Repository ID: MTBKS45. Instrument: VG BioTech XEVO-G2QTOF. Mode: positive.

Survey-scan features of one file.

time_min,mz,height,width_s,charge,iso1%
8.57,130.966,4.0e2,1,-,-
8.57,113.017,5.3e2,1,-,-
8.58,141.960,4.8e2,1,-,-
8.58,139.987,4.1e2,4,-,-
8.59,186.985,2.7e2,1,-,-
8.60,137.988,2.7e2,1,-,-
8.61,182.985,6.0e2,9,-,-
8.61,186.981,3.5e2,2,-,-
8.63,158.003,2.9e2,1,-,-
8.63,112.520,3.9e2,1,-,-
8.63,199.987,4.2e2,4,-,-
8.63,130.009,2.7e2,0,-,-
8.64,141.959,5.2e2,7,-,-
8.64,186.985,3.4e2,1,-,-
8.64,154.991,3.4e2,5,-,-
8.64,131.532,2.9e2,1,-,-
8.65,169.978,3.4e2,1,-,-
8.66,113.019,3.4e2,2,-,-
8.66,220.181,3.3e2,1,-,-
8.66,158.001,2.9e2,2,-,-
8.67,195.993,3.9e2,1,-,-
8.67,113.015,3.0e2,1,-,-
8.67,113.963,2.9e2,2,-,-
8.68,220.173,2.9e2,0,-,-
8.68,112.520,4.6e2,1,-,-
8.68,154.991,4.2e2,3,-,-
8.68,182.990,3.4e2,1,-,-
8.69,186.982,3.7e2,3,-,-
8.69,171.993,2.7e2,2,-,-
8.69,128.951,3.2e2,0,-,-
8.70,199.169,3.3e2,2,-,-
8.71,111.118,3.8e2,3,-,-
8.71,113.016,3.3e2,1,-,-
8.72,141.962,2.7e2,1,-,-
8.72,109.022,2.6e2,1,-,-
8.72,186.986,2.8e2,1,-,-
8.72,169.973,2.6e2,1,-,-
8.72,158.002,3.0e2,1,-,-
8.72,112.518,3.1e2,2,-,-
8.72,137.987,2.7e2,2,-,-
8.73,113.015,3.9e2,1,-,-
8.74,139.988,3.7e2,1,-,-
8.74,171.992,2.6e2,1,-,-
8.74,112.521,3.9e2,1,-,-
8.75,199.988,3.4e2,1,-,-
8.75,110.521,4.9e2,1,-,-
8.76,186.983,4.4e2,1,-,-
8.77,128.951,3.8e2,1,-,-
8.78,111.521,5.3e2,4,-,-
8.78,141.958,5.3e2,3,-,-
8.78,159.966,2.7e2,1,-,-
8.80,158.003,5.0e2,1,-,-
8.80,131.535,2.7e2,1,-,-
8.80,223.986,3.1e2,3,-,-
8.81,113.963,3.0e2,3,-,-
8.81,171.148,2.9e2,2,-,-
8.82,141.982,3.7e2,1,-,-
8.83,112.519,3.6e2,2,-,-
8.83,139.988,4.4e2,1,-,-
8.83,186.985,3.4e2,2,-,-
8.83,154.990,4.6e2,4,-,-
8.84,113.017,3.7e2,2,-,-
8.84,130.966,3.9e2,2,-,-
8.84,186.981,3.8e2,4,-,-
8.84,130.969,3.1e2,1,-,-
8.84,110.520,4.9e2,1,-,-
8.84,112.517,2.7e2,1,-,-
8.85,199.988,3.9e2,2,-,-
8.85,184.983,5.7e2,1,-,-
8.86,169.977,2.7e2,1,-,-
8.86,128.950,2.7e2,3,-,-
8.86,111.521,5.7e2,5,-,-
8.86,184.991,2.7e2,1,-,-
8.87,223.988,3.3e2,1,-,-
8.88,112.519,3.5e2,3,-,-
8.88,140.995,2.7e2,3,-,-
8.89,154.992,3.8e2,0,-,-
8.89,213.145,3.0e2,0,-,-
8.90,158.003,2.9e2,3,-,-
8.90,223.991,2.7e2,2,-,-
8.90,113.965,2.7e2,2,-,-
8.91,171.149,2.8e2,1,-,-
8.91,130.968,2.6e2,1,-,-
8.91,110.523,3.3e2,1,-,-
8.91,113.016,4.0e2,1,-,-
8.92,140.996,3.0e2,1,-,-
8.92,109.022,2.7e2,1,-,-
8.92,182.961,3.3e2,2,-,-
8.94,112.519,4.9e2,2,-,-
8.94,186.980,3.1e2,3,-,-
8.95,139.989,4.1e2,1,-,-
8.95,368.301,3.6e2,1,-,-
8.95,141.955,3.3e2,2,-,-
8.96,111.522,6.1e2,2,-,-
8.96,368.296,4.6e2,1,-,-
8.97,113.963,2.9e2,2,-,-
8.97,223.989,2.8e2,1,-,-
8.97,130.964,4.3e2,2,-,-
8.97,141.983,2.8e2,4,-,-
8.98,128.951,2.8e2,1,-,-
8.98,375.217,2.9e2,1,-,-
8.99,368.301,5.1e2,1,-,-
8.99,375.212,3.1e2,1,-,-
8.99,169.977,2.8e2,1,-,-
8.99,110.520,4.6e2,2,-,-
8.99,109.521,2.7e2,0,-,-
9.00,154.990,4.1e2,5,-,-
9.00,182.984,5.8e2,2,1,10
9.00,359.238,2.7e2,1,-,-
9.01,112.519,3.6e2,2,-,-
9.01,375.220,3.0e2,1,-,-
9.02,130.966,4.1e2,1,-,-
9.02,110.521,2.9e2,2,-,-
9.03,368.294,3.7e2,1,-,-
9.03,186.984,3.2e2,1,-,-
9.03,113.016,3.8e2,1,-,-
9.04,139.989,4.1e2,3,-,-
9.04,137.988,2.9e2,1,-,-
9.04,186.981,5.0e2,2,-,-
9.04,368.301,3.1e2,1,-,-
9.05,128.951,3.1e2,1,-,-
9.07,241.879,2.9e2,1,-,-
9.08,186.981,3.8e2,1,-,-
9.09,130.964,3.5e2,1,-,-
9.09,171.149,2.8e2,1,-,-
9.10,182.986,5.4e2,4,-,-
9.10,112.520,4.7e2,1,-,-
9.11,154.990,4.4e2,1,-,-
9.11,139.988,4.4e2,5,-,-
9.11,130.967,3.7e2,2,-,-
9.11,223.989,2.7e2,1,-,-
9.12,111.518,4.5e2,1,-,-
9.12,110.521,4.6e2,2,-,-
9.12,199.986,3.3e2,1,-,-
9.12,137.987,3.0e2,2,-,-
9.13,141.959,5.0e2,3,-,-
9.13,171.153,2.9e2,1,-,-
9.14,158.002,2.8e2,1,-,-
9.14,130.964,2.7e2,1,-,-
9.15,195.994,3.0e2,1,-,-
9.15,182.985,5.4e2,2,-,-
9.15,128.951,2.9e2,2,-,-
9.15,186.982,3.6e2,3,-,-
9.17,186.984,2.8e2,1,-,-
9.18,154.990,3.3e2,3,-,-
9.18,112.519,3.7e2,3,-,-
9.18,139.992,2.7e2,2,-,-
9.21,139.989,5.6e2,3,-,-
9.21,137.988,3.2e2,2,-,-
9.22,110.521,3.6e2,3,-,-
9.22,171.149,2.8e2,2,-,-
9.22,141.961,2.7e2,1,-,-
9.23,112.519,4.8e2,1,-,-
9.24,141.958,3.7e2,2,-,-
9.24,154.990,3.8e2,3,-,-
9.25,112.517,4.9e2,1,-,-
9.25,186.981,3.8e2,5,-,-
9.25,130.968,3.9e2,1,-,-
9.26,112.520,3.9e2,1,-,-
9.26,113.020,2.7e2,0,-,-
9.26,141.983,2.8e2,1,-,-
9.27,223.988,3.0e2,1,-,-
9.27,154.987,2.8e2,1,-,-
9.28,154.990,2.7e2,1,-,-
9.29,186.985,3.4e2,2,-,-
9.30,141.983,2.9e2,1,-,-
9.30,171.150,3.2e2,1,-,-
9.31,140.999,2.7e2,1,-,-
9.32,169.977,2.6e2,0,-,-
9.32,139.987,4.4e2,2,-,-
9.33,111.523,6.3e2,1,-,-
9.33,223.988,3.7e2,1,-,-
9.34,186.981,4.6e2,3,-,-
9.35,112.517,5.4e2,1,-,-
9.35,182.987,5.2e2,4,-,-
9.35,140.998,2.8e2,1,-,-
9.36,110.521,3.9e2,3,-,-
9.37,154.990,3.7e2,1,-,-
9.37,199.987,3.0e2,1,-,-
9.38,130.966,3.4e2,1,-,-
9.38,158.002,3.4e2,4,-,-
9.38,110.524,2.8e2,1,-,-
9.38,182.985,4.6e2,4,-,-
9.38,112.521,4.6e2,1,-,-
9.39,137.989,2.7e2,1,-,-
9.39,140.994,3.0e2,1,-,-
9.39,223.990,2.9e2,3,-,-
9.40,141.985,3.3e2,1,-,-
9.40,110.521,3.3e2,1,-,-
9.40,182.987,3.7e2,1,-,-
9.42,186.983,4.4e2,3,-,-
9.42,201.206,4.1e2,2,-,-
9.43,130.966,3.5e2,1,-,-
9.44,141.956,3.8e2,1,-,-
9.44,182.988,2.9e2,1,-,-
9.44,112.519,4.5e2,3,-,-
9.45,182.984,5.1e2,1,-,-
9.46,158.004,3.1e2,1,-,-
9.46,186.980,3.0e2,1,-,-
9.46,154.991,3.3e2,3,-,-
9.46,141.983,2.8e2,2,-,-
9.48,143.960,2.6e2,2,-,-
9.48,130.967,2.7e2,4,-,-
9.48,111.519,6.0e2,1,-,-
9.48,186.983,4.0e2,1,-,-
9.50,113.963,2.7e2,2,-,-
9.50,126.971,2.7e2,1,-,-
9.51,182.959,3.0e2,1,-,-
9.51,110.522,3.1e2,1,-,-
9.51,186.960,5.5e2,2,-,-
9.52,182.984,3.5e2,1,-,-
9.52,113.020,3.7e2,1,-,-
9.52,158.004,2.8e2,3,-,-
9.53,182.987,4.9e2,1,-,-
9.53,186.979,3.0e2,2,-,-
9.55,141.961,3.9e2,1,-,-
9.55,186.983,5.3e2,1,-,-
9.55,171.151,2.8e2,1,-,-
9.56,182.962,3.2e2,2,-,-
9.56,141.958,2.9e2,1,-,-
9.56,110.520,2.8e2,1,-,-
9.56,130.966,3.1e2,1,-,-
9.56,109.024,2.9e2,1,-,-
9.57,141.959,3.6e2,1,-,-
9.57,195.994,2.9e2,2,-,-
9.58,154.991,3.0e2,1,-,-
9.59,112.519,4.1e2,3,-,-
9.59,143.961,3.2e2,2,-,-
9.59,140.995,3.3e2,2,-,-
9.60,141.959,3.5e2,1,-,-
9.61,131.533,3.2e2,1,-,-
9.61,109.022,3.4e2,1,-,-
9.62,110.524,2.8e2,1,-,-
9.63,195.996,3.1e2,1,-,-
9.64,182.960,2.8e2,2,-,-
9.65,113.965,3.4e2,1,-,-
9.66,112.517,5.3e2,1,-,-
9.67,182.985,5.3e2,5,-,-
9.67,141.963,3.0e2,1,-,-
9.67,113.017,6.1e2,2,-,-
9.67,110.520,2.9e2,1,-,-
9.68,141.985,3.0e2,2,-,-
9.69,112.519,5.7e2,0,-,-
9.69,131.532,3.0e2,1,-,-
9.69,140.994,3.5e2,1,-,-
9.69,223.987,3.1e2,2,-,-
9.70,182.962,4.1e2,1,-,-
9.71,112.517,2.9e2,1,-,-
9.72,110.523,3.2e2,1,-,-
9.72,154.988,2.7e2,2,-,-
9.73,223.991,2.9e2,1,-,-
9.73,158.004,3.1e2,1,-,-
9.73,186.957,6.2e2,3,-,-
9.73,186.979,3.1e2,1,-,-
9.73,143.958,2.9e2,1,-,-
9.74,182.961,3.6e2,2,-,-
9.75,112.515,2.9e2,1,-,-
9.75,131.534,3.3e2,2,-,-
9.76,182.986,4.8e2,1,-,-
9.76,186.955,5.3e2,1,-,-
9.76,113.017,4.2e2,3,-,-
9.77,223.991,3.8e2,1,-,-
9.77,154.991,2.7e2,2,-,-
9.77,186.982,4.7e2,2,-,-
9.77,114.015,3.2e2,0,-,-
9.78,223.989,3.5e2,1,-,-
9.78,109.022,2.6e2,1,-,-
9.78,186.957,5.6e2,3,-,-
9.78,110.521,2.9e2,1,-,-
9.78,140.996,3.8e2,1,-,-
9.79,163.112,3.3e2,1,-,-
9.79,182.984,3.5e2,4,-,-
9.79,171.149,2.8e2,3,-,-
9.80,100.509,2.8e2,1,-,-
9.80,235.170,3.6e2,2,-,-
9.80,141.983,3.2e2,2,-,-
9.81,223.990,3.5e2,1,-,-
9.81,141.958,3.8e2,2,-,-
9.81,182.963,3.1e2,2,-,-
9.82,235.172,3.8e2,1,-,-
9.83,223.987,4.3e2,2,-,-
9.83,113.018,4.7e2,1,-,-
9.84,186.984,3.4e2,1,-,-
9.84,112.519,5.6e2,3,-,-
9.85,110.521,3.3e2,1,-,-
9.86,182.963,4.0e2,2,-,-
9.86,100.510,3.0e2,1,-,-
9.87,223.990,6.4e2,1,-,-
9.87,182.985,4.4e2,3,-,-
9.87,141.983,3.5e2,1,-,-
9.87,131.534,3.9e2,0,-,-
9.87,195.995,2.7e2,2,-,-
9.88,186.956,4.7e2,1,-,-
9.89,182.961,3.2e2,2,-,-
9.89,154.966,2.8e2,1,-,-
9.89,186.983,6.0e2,3,-,-
9.89,182.986,3.1e2,1,-,-
9.89,140.993,2.7e2,1,-,-
9.89,113.017,4.6e2,1,-,-
9.90,141.961,4.4e2,1,-,-
9.90,186.955,5.0e2,1,-,-
9.90,113.013,3.4e2,1,-,-
9.91,195.994,3.8e2,1,-,-
9.91,171.152,3.4e2,1,-,-
9.91,154.987,3.0e2,1,-,-
9.91,186.958,4.5e2,1,1,20
9.92,158.005,2.9e2,1,-,-
9.92,131.535,3.3e2,0,-,-
9.92,140.994,3.2e2,1,-,-
9.92,186.979,3.2e2,1,-,-
9.92,182.986,3.7e2,2,-,-
9.92,182.963,3.7e2,2,-,-
9.93,223.989,4.8e2,1,-,-
9.93,140.996,3.5e2,1,-,-
9.94,143.959,3.1e2,1,-,-
9.94,182.960,3.4e2,1,-,-
9.95,195.996,3.2e2,1,-,-
9.95,186.981,5.3e2,2,-,-
9.95,223.987,4.5e2,1,-,-
9.95,182.964,3.5e2,2,-,-
9.96,149.988,3.4e2,1,-,-
9.96,154.965,2.9e2,1,-,-
9.97,140.998,3.2e2,1,-,-
9.97,223.990,4.9e2,1,-,-
9.97,195.991,2.6e2,1,-,-
9.98,113.017,5.4e2,3,-,-
9.99,141.959,4.0e2,2,-,-
9.99,223.984,3.3e2,2,-,-
9.99,141.982,2.9e2,1,-,-
9.99,186.960,3.6e2,1,-,-
10.01,126.972,2.6e2,1,-,-
10.01,223.992,4.3e2,1,-,-
10.01,154.988,3.5e2,2,-,-
10.01,154.965,2.6e2,1,-,-
10.02,139.990,5.9e2,1,-,-
10.02,100.508,2.8e2,1,-,-
10.02,182.985,3.6e2,1,-,-
10.03,182.963,5.6e2,4,-,-
10.04,149.992,3.0e2,1,-,-
10.04,195.997,3.4e2,1,-,-
10.04,112.518,5.6e2,3,-,-
10.04,186.980,5.0e2,1,-,-
10.04,110.521,3.3e2,2,-,-
10.05,195.992,4.7e2,1,-,-
10.05,154.967,2.6e2,3,-,-
10.05,186.956,5.0e2,4,-,-
10.05,182.959,3.4e2,1,-,-
10.05,141.983,2.9e2,0,-,-
10.06,182.984,5.6e2,1,-,-
10.06,149.988,2.6e2,2,-,-
10.07,141.957,3.6e2,1,-,-
10.07,182.987,3.9e2,2,-,-
10.07,171.151,2.7e2,1,-,-
10.08,223.988,5.9e2,1,-,-
10.08,195.994,5.1e2,3,-,-
10.08,186.960,3.2e2,1,-,-
10.08,112.519,4.7e2,3,-,-
10.08,154.992,3.0e2,1,-,-
10.08,154.988,2.9e2,1,-,-
10.08,141.983,3.5e2,2,-,-
10.08,113.018,2.7e2,1,-,-
10.09,131.533,4.7e2,1,-,-
10.09,143.960,2.7e2,2,-,-
10.10,110.521,3.4e2,2,-,-
10.11,182.985,3.5e2,1,-,-
10.11,182.961,5.2e2,2,-,-
10.11,100.510,3.2e2,1,-,-
10.11,186.988,3.2e2,1,-,-
10.12,126.974,2.7e2,1,-,-
10.13,335.279,3.4e2,1,-,-
10.14,140.993,3.9e2,1,-,-
10.14,131.532,3.0e2,1,-,-
10.14,182.962,4.0e2,1,-,-
10.14,171.150,2.9e2,3,-,-
10.15,110.519,2.7e2,3,-,-
10.15,143.960,2.7e2,1,-,-
10.15,131.536,3.3e2,1,-,-
10.15,154.967,3.0e2,1,-,-
10.16,277.180,3.2e2,2,-,-
10.16,186.955,3.8e2,1,-,-
10.17,112.519,4.7e2,5,-,-
10.17,154.990,2.7e2,5,-,-
10.17,110.521,3.6e2,2,-,-
10.17,154.993,2.8e2,1,-,-
10.17,186.959,3.8e2,2,-,-
10.17,496.338,3.5e2,1,-,-
10.19,109.520,2.8e2,0,-,-
10.20,195.992,3.9e2,1,-,-
10.20,143.958,3.4e2,4,-,-
10.23,141.984,3.4e2,6,-,-
10.23,131.537,3.0e2,2,-,-
10.23,300.072,5.7e2,3,1,24
10.23,290.231,4.9e2,1,-,-
10.23,130.057,4.4e2,2,-,-
10.23,657.212,3.5e2,0,-,-
10.24,154.969,3.0e2,2,-,-
10.24,101.060,6.2e2,3,-,-
10.24,203.129,6.0e2,3,-,-
10.24,140.997,3.9e2,1,-,-
10.24,112.047,2.7e2,2,-,-
